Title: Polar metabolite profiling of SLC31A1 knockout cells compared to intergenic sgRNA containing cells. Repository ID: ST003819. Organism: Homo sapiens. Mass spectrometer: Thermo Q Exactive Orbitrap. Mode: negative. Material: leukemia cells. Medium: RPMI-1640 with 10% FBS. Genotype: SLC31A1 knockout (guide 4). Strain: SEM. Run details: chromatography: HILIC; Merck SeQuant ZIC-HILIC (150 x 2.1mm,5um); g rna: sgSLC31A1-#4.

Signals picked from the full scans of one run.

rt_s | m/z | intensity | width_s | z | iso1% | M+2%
652 | 90.752 | 2.0e5 | 9 | - | - | -
653 | 347.002 | 1.1e6 | 9 | - | - | -
653 | 305.032 | 6.3e5 | 9 | - | - | -
653 | 71.014 | 6.2e5 | 12 | - | - | -
653 | 430.959 | 4.0e5 | 6 | - | - | -
653 | 382.992 | 3.2e5 | 18 | - | - | -
653 | 322.031 | 1.9e5 | 24 | - | - | -
653 | 361.022 | 1.8e5 | 9 | - | - | -
654 | 247.026 | 2.1e6 | 13 | 1 | 8 | -
654 | 348.026 | 1.9e6 | 18 | - | - | -
654 | 275.021 | 1.1e6 | 8 | - | - | -
654 | 352.982 | 1.0e6 | 10 | - | - | -
654 | 365.053 | 8.4e5 | 9 | - | - | -
654 | 105.016 | 7.7e5 | 10 | - | - | -
654 | 105.023 | 7.4e5 | 15 | - | - | -
654 | 86.025 | 6.1e5 | 13 | - | - | -
654 | 105.014 | 3.7e5 | 14 | - | - | -
654 | 274.025 | 2.7e5 | 7 | - | - | -
654 | 324.987 | 2.5e5 | 18 | - | - | -
654 | 163.032 | 2.3e5 | 8 | - | - | -
654 | 154.995 | 2.2e5 | 9 | - | - | -
654 | 189.004 | 2.1e5 | 8 | - | - | -
654 | 304.036 | 2.0e5 | 6 | - | - | -
654 | 237.999 | 1.8e5 | 13 | - | - | -
654 | 351.027 | 1.8e5 | 13 | - | - | -
654 | 436.054 | 1.8e5 | 12 | - | - | -
655 | 161.046 | 1.6e6 | 12 | - | - | -
655 | 127.004 | 3.9e5 | 20 | - | - | -
655 | 105.049 | 3.0e5 | 15 | - | - | -
655 | 506.059 | 2.9e5 | 15 | - | - | -
655 | 306.047 | 2.4e5 | 14 | - | - | -
657 | 236.041 | 2.0e6 | 12 | 1 | 8 | -
657 | 237.025 | 1.0e6 | 16 | - | - | -
657 | 705.972 | 6.5e5 | 10 | 1 | 35 | -
657 | 456.008 | 5.0e5 | 7 | - | - | -
657 | 364.057 | 1.9e5 | 9 | - | - | -
657 | 190.036 | 1.8e5 | 17 | - | - | -
657 | 158.009 | 1.8e5 | 6 | - | - | -
658 | 421.042 | 2.0e6 | 9 | - | - | -
658 | 378.049 | 9.9e5 | 9 | 1 | 18 | -
